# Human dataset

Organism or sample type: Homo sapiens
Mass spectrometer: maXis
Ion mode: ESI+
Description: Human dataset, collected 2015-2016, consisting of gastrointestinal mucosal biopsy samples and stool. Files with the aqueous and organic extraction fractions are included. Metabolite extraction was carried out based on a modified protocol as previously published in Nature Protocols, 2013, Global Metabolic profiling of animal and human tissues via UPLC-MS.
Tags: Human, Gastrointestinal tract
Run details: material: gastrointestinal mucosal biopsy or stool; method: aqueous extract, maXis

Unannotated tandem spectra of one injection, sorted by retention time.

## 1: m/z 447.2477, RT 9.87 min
113.001=18
134.982=16
167.954=11
184.071=11
209.021=16
240.955=13
293.190=11
313.272=25
314.277=17
337.271=23
354.265=13
369.804=11
393.276=12
447.247=100

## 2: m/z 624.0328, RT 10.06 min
393.968=3
413.976=2
455.986=3
475.994=3
477.989=6
540.005=11
541.007=2
558.016=4
622.029=100
624.033=2

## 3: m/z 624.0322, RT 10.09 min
393.969=4
413.977=2
415.971=2
455.987=3
475.993=3
477.988=6
540.006=14
558.015=5
622.029=100
624.032=2

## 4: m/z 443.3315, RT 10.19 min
170.029=11
170.938=12
187.956=11
224.990=10
226.938=12
259.161=11
304.189=10
341.159=10
356.810=11
365.103=11
375.187=10
385.175=16
434.976=13
443.331=100

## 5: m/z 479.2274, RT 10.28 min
162.989=6
182.997=3
208.039=3
233.064=3
243.877=3
297.006=3
309.024=3
325.034=3
358.193=3
359.207=3
433.157=4
433.202=3
454.164=3
479.228=100

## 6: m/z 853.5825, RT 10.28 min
120.080=10
129.102=18
130.060=13
146.129=10
163.057=10
181.058=9
256.022=11
284.156=17
310.195=11
518.808=9
622.046=11
797.442=10
814.235=10
853.583=100

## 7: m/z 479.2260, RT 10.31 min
162.991=29
178.981=20
189.038=19
201.013=25
210.108=17
311.019=21
321.036=17
323.895=16
325.077=19
326.049=16
359.210=16
413.148=18
438.166=26
479.227=100

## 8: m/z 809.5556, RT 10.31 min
134.090=4
172.984=5
184.075=10
199.048=5
431.129=5
504.202=4
536.252=4
550.351=5
559.938=5
614.276=5
622.013=5
637.333=5
718.809=4
809.557=100

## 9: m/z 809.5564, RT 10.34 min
129.106=6
134.097=6
152.110=6
167.118=6
184.073=16
221.086=7
263.984=6
286.984=7
429.744=6
497.117=6
521.292=7
647.343=6
663.362=6
809.554=100

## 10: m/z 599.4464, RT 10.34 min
111.048=5
113.000=4
114.049=5
129.103=4
152.058=4
233.069=4
245.927=4
322.252=5
372.873=4
443.324=4
476.761=4
489.242=4
517.708=4
599.448=100

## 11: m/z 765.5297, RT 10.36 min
101.073=3
142.099=3
184.076=3
184.125=3
224.099=2
338.198=3
427.200=3
520.103=2
535.391=3
570.889=2
626.306=2
633.144=2
648.826=2
765.531=100

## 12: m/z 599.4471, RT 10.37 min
152.053=12
160.990=11
233.151=11
247.141=13
285.173=13
287.122=12
301.136=31
319.151=11
321.158=13
324.160=11
483.359=18
543.573=13
561.104=11
599.448=100

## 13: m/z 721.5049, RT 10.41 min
121.028=3
152.055=3
184.074=7
189.102=3
283.252=3
303.181=4
425.260=3
436.047=3
453.231=3
453.769=3
468.180=3
487.924=3
644.023=3
721.505=100

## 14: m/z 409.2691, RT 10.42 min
94.987=5
97.967=8
112.999=91
113.975=5
139.016=7
141.958=22
142.010=8
146.978=5
164.030=6
169.026=100
170.033=7
198.034=7
233.013=6
282.128=5

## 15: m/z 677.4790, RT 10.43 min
129.102=2
136.077=1
156.164=2
156.184=2
177.086=2
184.070=4
196.073=2
282.065=1
381.928=1
430.375=2
473.109=2
522.232=2
607.580=2
677.480=100

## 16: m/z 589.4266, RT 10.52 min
208.962=1
252.040=1
270.152=1
275.860=1
312.170=1
329.165=1
331.933=1
336.920=1
351.256=1
366.681=1
441.430=1
472.232=1
582.282=1
589.426=100

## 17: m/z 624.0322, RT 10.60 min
331.953=2
393.969=3
413.976=2
455.987=2
475.994=3
477.989=5
540.005=13
558.015=4
622.029=100
624.033=2

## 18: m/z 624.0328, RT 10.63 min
393.970=4
413.978=2
415.972=3
455.987=3
475.992=4
477.988=6
540.005=13
558.015=5
622.029=100
624.033=3

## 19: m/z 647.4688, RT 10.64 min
164.059=8
166.064=8
184.073=16
187.101=8
187.145=8
283.135=8
338.188=11
379.330=8
386.889=9
427.115=8
455.299=9
597.382=9
629.653=9
647.471=100

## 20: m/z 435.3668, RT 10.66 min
112.999=74
141.959=16
152.029=14
169.027=100
188.012=13
238.063=18
251.070=16
252.082=15
254.076=14
256.069=13
283.100=15
284.109=15
308.146=44
309.148=14

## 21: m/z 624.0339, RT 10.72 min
393.969=4
413.975=2
455.988=3
475.993=4
477.988=6
540.005=12
558.015=5
622.029=100
624.035=3

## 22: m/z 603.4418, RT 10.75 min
131.037=6
137.134=7
145.102=6
196.017=6
215.882=5
233.905=8
275.174=6
322.891=6
351.252=7
364.188=5
375.433=6
379.934=5
385.182=5
603.442=100

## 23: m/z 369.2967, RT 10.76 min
126.964=10
136.002=8
144.954=9
149.019=7
157.035=10
176.990=7
199.868=7
258.113=8
267.922=8
268.303=13
290.809=8
290.866=8
312.823=7
369.296=100

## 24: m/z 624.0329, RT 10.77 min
393.971=3
413.976=2
415.972=3
455.987=2
475.992=4
477.989=5
540.005=14
558.014=4
622.029=100
624.031=3

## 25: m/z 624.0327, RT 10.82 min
331.952=2
393.970=3
415.971=2
455.988=3
475.992=3
477.989=5
540.005=13
558.015=4
622.029=100
624.034=2

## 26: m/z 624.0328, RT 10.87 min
331.952=2
393.969=3
413.976=2
455.985=3
475.992=3
477.988=5
540.005=12
558.015=5
622.029=100
624.033=2

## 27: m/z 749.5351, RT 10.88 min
120.079=5
141.110=5
143.122=5
152.141=5
184.072=10
185.056=5
185.075=10
236.047=5
244.225=5
392.291=5
412.397=5
594.829=6
629.189=6
749.539=100

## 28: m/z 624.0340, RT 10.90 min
331.952=2
393.970=4
413.975=2
455.987=3
475.992=4
477.988=6
540.004=14
558.015=5
622.029=100
624.033=2

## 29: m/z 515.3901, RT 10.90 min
113.028=2
136.058=2
160.003=2
169.020=2
171.122=2
200.025=2
248.979=2
259.912=2
297.861=2
302.846=2
358.757=2
416.440=2
491.769=2
515.389=100

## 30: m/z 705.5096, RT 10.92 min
76.998=5
184.075=15
184.900=4
258.103=4
261.268=4
339.290=5
340.359=4
346.870=4
369.189=4
376.322=5
427.246=5
595.931=4
691.871=4
705.511=100

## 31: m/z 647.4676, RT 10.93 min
127.096=6
130.047=7
291.277=7
338.922=7
343.188=19
361.196=6
376.310=9
391.713=6
415.179=8
451.933=6
480.039=7
520.947=6
526.091=7
647.469=100

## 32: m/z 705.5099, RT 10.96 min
184.071=16
252.116=3
299.001=3
339.288=7
358.155=4
376.316=8
377.318=3
402.188=3
404.076=3
404.331=5
572.595=3
607.550=4
702.383=4
705.509=100

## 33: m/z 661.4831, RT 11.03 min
136.067=2
154.013=2
159.114=2
184.079=2
301.139=2
337.136=2
394.203=2
432.765=2
468.292=2
489.163=2
491.443=2
559.373=2
617.161=2
661.483=100

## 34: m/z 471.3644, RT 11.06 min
134.980=8
169.026=7
171.047=4
179.116=3
196.014=3
209.013=3
211.021=4
256.920=3
263.103=4
301.122=3
304.893=4
341.305=11
342.315=3
471.365=100

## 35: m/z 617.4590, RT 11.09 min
168.003=4
206.964=4
291.938=5
329.964=5
351.965=5
393.967=9
411.985=5
413.973=5
415.974=6
475.992=5
477.989=17
540.004=27
558.011=11
617.457=100

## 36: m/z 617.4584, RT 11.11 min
292.923=3
351.960=3
353.956=4
393.971=4
395.967=3
413.973=6
415.973=4
455.993=3
457.985=3
475.990=5
477.991=8
540.007=16
558.017=8
617.458=100

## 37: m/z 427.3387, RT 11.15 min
110.975=4
112.998=4
137.922=4
182.062=4
191.004=4
204.026=6
206.038=4
215.896=4
218.963=4
222.116=4
249.089=4
361.655=4
370.206=5
427.338=100

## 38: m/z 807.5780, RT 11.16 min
184.070=8
194.129=4
215.130=4
221.228=4
244.955=4
301.015=4
369.296=4
408.098=4
456.529=5
477.248=4
480.118=4
632.940=5
649.044=4
807.575=100

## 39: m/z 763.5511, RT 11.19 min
127.087=7
183.145=7
184.074=31
212.926=7
235.125=8
344.209=6
423.225=6
559.420=7
577.516=6
719.934=7
721.108=7
748.452=7
760.080=8
763.552=100

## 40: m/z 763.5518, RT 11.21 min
120.092=3
149.130=3
171.067=4
184.072=17
239.006=4
318.800=3
356.915=3
358.185=3
431.249=3
452.876=5
500.060=3
579.341=3
699.957=3
763.552=100

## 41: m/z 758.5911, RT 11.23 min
97.045=10
117.098=10
175.135=10
184.073=100
185.073=10
257.247=31
301.275=12
313.273=13
342.254=9
357.158=10
360.186=11
491.400=10
722.342=10
755.463=11

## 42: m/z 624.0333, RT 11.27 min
393.970=4
413.975=3
415.974=3
455.986=3
475.994=3
477.990=5
540.005=13
558.016=5
622.029=100
624.033=3

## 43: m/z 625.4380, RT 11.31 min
269.937=2
331.954=3
351.961=2
393.970=4
413.975=4
455.986=5
475.996=4
477.990=8
478.989=2
540.007=17
541.009=7
558.020=4
622.032=100
623.034=44

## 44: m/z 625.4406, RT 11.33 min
331.957=3
393.973=3
413.981=2
415.975=3
455.992=3
475.999=4
477.993=6
540.009=16
541.011=7
558.021=5
559.025=2
622.034=100
623.036=39

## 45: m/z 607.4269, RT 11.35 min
127.992=61
170.001=55
184.017=44
188.012=59
198.034=64
202.029=36
240.080=38
310.159=100
311.163=55
312.174=36
328.180=41
329.178=79
330.176=38
347.189=57

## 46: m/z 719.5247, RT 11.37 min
159.092=2
162.120=1
182.113=1
184.071=3
201.123=1
263.180=1
347.195=1
373.257=1
395.195=1
420.066=1
432.935=1
678.325=1
711.407=1
719.525=100

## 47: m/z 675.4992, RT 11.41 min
134.982=3
159.978=3
163.014=3
170.195=2
184.073=8
195.014=3
207.021=2
238.067=2
310.171=4
326.965=3
338.190=2
412.738=3
616.268=3
675.500=100

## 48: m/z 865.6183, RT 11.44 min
173.125=5
201.135=5
257.200=5
283.137=4
302.178=5
313.217=4
340.179=4
378.231=5
381.298=5
491.134=4
580.322=4
585.409=6
733.039=4
865.619=100

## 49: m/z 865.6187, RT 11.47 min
120.081=4
129.101=7
136.093=4
138.052=4
146.093=3
181.127=4
317.217=4
335.131=3
346.181=4
381.307=4
495.271=5
601.300=4
604.535=5
865.620=100

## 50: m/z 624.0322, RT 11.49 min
393.970=3
413.977=3
415.971=3
455.985=3
475.992=4
477.988=7
540.005=14
541.008=2
558.015=5
622.029=100
624.034=3

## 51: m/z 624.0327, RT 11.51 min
331.953=2
393.972=2
413.976=2
475.991=3
477.987=6
540.004=11
558.016=4
622.029=100
624.034=2

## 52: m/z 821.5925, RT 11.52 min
157.100=3
159.099=3
184.076=6
193.106=3
194.118=3
259.257=3
264.273=3
275.184=3
320.168=3
554.373=3
633.585=3
685.377=3
775.513=3
821.593=100

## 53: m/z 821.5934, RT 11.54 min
124.998=2
138.064=2
153.099=2
181.103=2
184.074=4
324.995=2
336.133=2
487.984=2
571.150=2
575.238=2
634.583=3
696.076=2
715.790=2
821.593=100

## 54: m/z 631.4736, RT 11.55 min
174.000=2
252.078=5
255.094=2
264.077=2
266.097=3
310.157=3
311.125=4
333.057=3
336.171=9
337.174=5
341.316=3
354.194=3
519.116=2
631.473=100

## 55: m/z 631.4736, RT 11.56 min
192.052=2
251.071=2
252.080=2
256.076=2
265.090=3
273.170=2
283.099=2
328.260=2
332.252=2
336.176=5
354.194=3
355.195=2
625.222=2
631.474=100

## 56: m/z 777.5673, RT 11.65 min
66.044=1
146.978=2
157.137=1
165.104=1
184.074=3
204.177=2
299.108=1
300.026=1
377.451=1
419.247=1
496.209=1
591.542=1
775.616=1
777.568=100

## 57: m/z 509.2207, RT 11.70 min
97.027=2
150.048=2
174.015=2
190.985=3
191.983=2
224.203=3
236.896=2
268.941=3
277.696=3
327.907=2
336.189=2
432.108=2
506.794=2
509.219=100

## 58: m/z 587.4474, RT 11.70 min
153.089=2
225.119=2
238.199=3
246.866=3
286.125=4
299.139=41
300.143=13
301.142=4
316.957=3
475.994=5
540.006=2
558.014=3
559.026=3
587.446=100

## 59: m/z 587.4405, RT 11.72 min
129.972=1
151.117=1
165.086=1
222.785=1
245.874=1
271.143=2
299.134=20
300.138=10
345.020=1
349.956=1
446.308=1
475.985=1
558.008=3
587.440=100

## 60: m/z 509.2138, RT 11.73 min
97.028=5
98.964=5
147.049=5
153.935=5
247.238=8
305.233=5
339.208=5
359.792=6
383.000=5
384.043=5
407.743=5
428.055=5
463.066=5
509.214=100

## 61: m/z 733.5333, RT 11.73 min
155.007=2
184.071=30
185.079=3
266.129=2
284.813=2
334.207=2
390.179=2
415.802=2
464.787=2
517.408=3
575.145=2
591.564=2
592.548=2
733.533=100

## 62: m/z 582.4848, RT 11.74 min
127.146=11
147.102=20
245.083=12
257.127=11
257.242=17
286.270=11
292.064=11
299.137=100
300.153=12
315.284=18
333.005=11
351.873=11
495.229=12
558.008=29

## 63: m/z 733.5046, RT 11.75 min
104.104=2
129.099=2
184.064=27
185.063=2
258.239=2
276.858=1
329.906=2
417.226=2
502.308=2
518.266=2
593.332=2
611.303=2
662.269=2
733.503=100

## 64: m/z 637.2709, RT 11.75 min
147.106=10
239.032=9
337.007=37
338.007=10
393.066=30
394.068=6
413.031=5
469.094=8
525.152=31
526.157=19
581.214=100
582.215=30
583.218=5
637.271=28

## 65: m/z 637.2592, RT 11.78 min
147.107=7
239.030=7
295.088=5
337.000=37
338.003=4
393.057=44
394.060=6
469.083=8
525.142=40
526.145=9
581.201=100
582.203=29
583.206=5
637.259=26

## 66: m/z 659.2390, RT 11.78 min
127.987=2
141.095=2
187.996=3
318.920=2
389.184=2
482.452=2
526.141=2
527.156=4
581.198=3
583.211=3
637.257=3
639.265=2
642.286=2
659.239=100

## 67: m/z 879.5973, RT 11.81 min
120.080=4
177.114=5
258.131=4
264.257=5
274.138=4
300.137=4
463.027=4
505.192=4
521.234=4
665.830=4
666.307=4
719.341=5
851.224=4
879.598=100

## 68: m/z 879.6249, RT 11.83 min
110.092=4
120.075=4
129.054=4
166.100=4
169.191=4
184.067=4
203.071=4
206.093=4
235.147=4
261.159=4
515.729=4
814.851=4
864.666=4
879.627=100

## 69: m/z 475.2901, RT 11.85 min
197.088=10
200.023=12
209.037=11
222.022=9
249.943=9
251.042=100
252.049=28
275.000=9
306.788=10
307.104=88
308.114=28
363.167=98
364.078=10
364.172=25

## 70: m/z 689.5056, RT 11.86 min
186.075=3
206.021=3
237.157=3
395.415=3
486.684=3
491.956=3
519.046=3
540.008=4
602.018=4
617.292=4
627.985=3
657.973=3
661.307=3
689.505=100

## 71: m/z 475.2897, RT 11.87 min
139.000=6
158.006=6
175.018=8
251.044=84
252.046=16
253.052=7
307.104=100
308.107=15
325.109=7
363.168=49
364.167=17
419.227=13
420.228=9
439.310=7

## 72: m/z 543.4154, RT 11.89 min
126.050=3
133.079=3
174.985=3
184.077=3
207.047=3
290.951=3
329.160=2
331.216=3
343.803=2
357.936=2
444.675=3
517.548=3
535.937=3
543.414=100

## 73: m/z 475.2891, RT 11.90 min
147.113=10
173.047=5
216.977=4
233.036=5
251.043=100
252.047=7
270.008=5
307.104=49
308.107=10
363.165=55
363.245=5
364.166=18
381.178=7
419.220=6

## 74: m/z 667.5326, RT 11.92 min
111.115=9
136.074=9
167.185=8
169.198=9
213.222=10
301.273=15
367.252=11
392.902=8
430.214=14
449.237=8
540.005=15
622.029=100
623.035=17
624.035=8

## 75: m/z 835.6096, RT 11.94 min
126.052=3
184.072=5
195.117=3
207.995=3
226.154=3
241.134=3
354.186=3
357.215=3
369.843=3
427.752=3
577.527=3
697.529=3
716.977=3
835.609=100

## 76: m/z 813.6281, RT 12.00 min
117.092=18
120.080=10
124.998=10
133.087=23
184.047=15
184.071=100
185.072=10
186.191=12
207.998=19
213.220=14
257.245=15
329.309=10
467.132=10
629.542=13

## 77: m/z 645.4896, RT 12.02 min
149.032=3
156.989=6
185.009=3
188.013=3
195.925=4
213.934=3
264.275=4
310.176=5
329.136=3
402.715=3
425.244=3
550.160=3
574.829=3
645.490=100

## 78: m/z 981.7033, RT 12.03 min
138.062=9
157.100=9
310.196=10
346.004=11
352.184=10
496.249=9
519.265=9
619.188=10
636.315=9
823.171=9
834.926=10
849.052=13
863.991=9
981.706=100

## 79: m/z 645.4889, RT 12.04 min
118.044=2
128.167=2
147.119=2
158.986=2
212.097=2
258.097=2
292.238=2
308.986=2
310.928=2
329.190=2
340.271=2
343.233=2
593.096=2
645.490=100

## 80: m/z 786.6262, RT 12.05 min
146.983=5
169.199=4
177.113=6
184.073=100
185.079=11
186.076=6
257.247=14
258.248=6
301.274=5
403.337=4
603.524=8
605.549=15
725.492=4
786.633=6

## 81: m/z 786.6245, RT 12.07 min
98.873=5
104.107=7
125.000=5
133.084=6
177.113=7
184.073=100
185.076=12
213.222=5
235.152=5
257.250=7
301.273=7
605.551=16
606.555=6
786.631=5

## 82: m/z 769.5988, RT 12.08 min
132.115=15
163.156=15
177.115=13
177.142=16
184.073=100
185.081=15
257.246=47
257.282=13
278.113=13
284.813=14
326.843=15
326.969=14
433.332=14
497.853=13

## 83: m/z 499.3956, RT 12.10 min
97.100=4
238.963=4
346.929=4
347.737=4
348.122=5
387.085=4
424.105=4
441.218=4
442.216=5
445.680=4
489.383=4
497.284=16
497.835=3
499.395=100

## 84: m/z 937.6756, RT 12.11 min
213.227=8
227.966=8
243.139=7
344.147=9
345.303=7
396.468=7
420.698=7
421.759=7
433.212=7
433.957=7
471.036=7
635.513=9
933.712=8
937.678=100

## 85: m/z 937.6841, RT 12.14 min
133.087=7
257.244=7
258.262=6
361.317=6
381.274=6
390.430=7
497.182=5
516.297=6
576.597=6
589.392=6
644.014=5
690.345=5
790.586=5
937.686=100

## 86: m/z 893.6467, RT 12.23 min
195.085=3
213.229=2
251.184=2
252.096=3
301.152=2
302.288=3
305.985=3
341.304=3
457.263=2
504.084=2
623.139=3
735.800=2
890.745=2
893.648=100

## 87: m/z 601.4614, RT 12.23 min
205.086=4
236.031=3
259.237=4
277.158=4
292.077=3
333.168=4
334.036=4
351.209=3
380.169=4
407.361=4
443.046=4
445.837=4
558.013=4
601.460=100

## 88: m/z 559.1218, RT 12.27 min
121.108=10
184.065=14
187.995=9
217.044=9
219.014=11
220.888=10
223.055=9
252.009=11
260.973=11
341.191=10
418.266=11
462.895=9
557.430=100
559.122=33

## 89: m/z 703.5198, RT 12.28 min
184.070=90
185.076=7
186.006=5
228.116=6
231.240=5
272.184=6
307.124=5
338.181=17
339.191=9
339.282=13
341.190=6
357.207=6
492.259=5
703.520=100

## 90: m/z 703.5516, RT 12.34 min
147.091=2
184.079=31
185.079=4
198.035=2
302.111=2
309.169=2
339.299=3
357.223=2
478.391=2
531.459=2
639.702=2
640.487=2
700.456=2
703.551=100

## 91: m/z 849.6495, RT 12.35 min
111.122=2
133.092=4
155.019=2
184.077=3
265.261=2
271.266=2
531.917=2
588.166=2
623.551=2
661.624=3
662.636=2
706.313=2
848.132=2
849.647=100
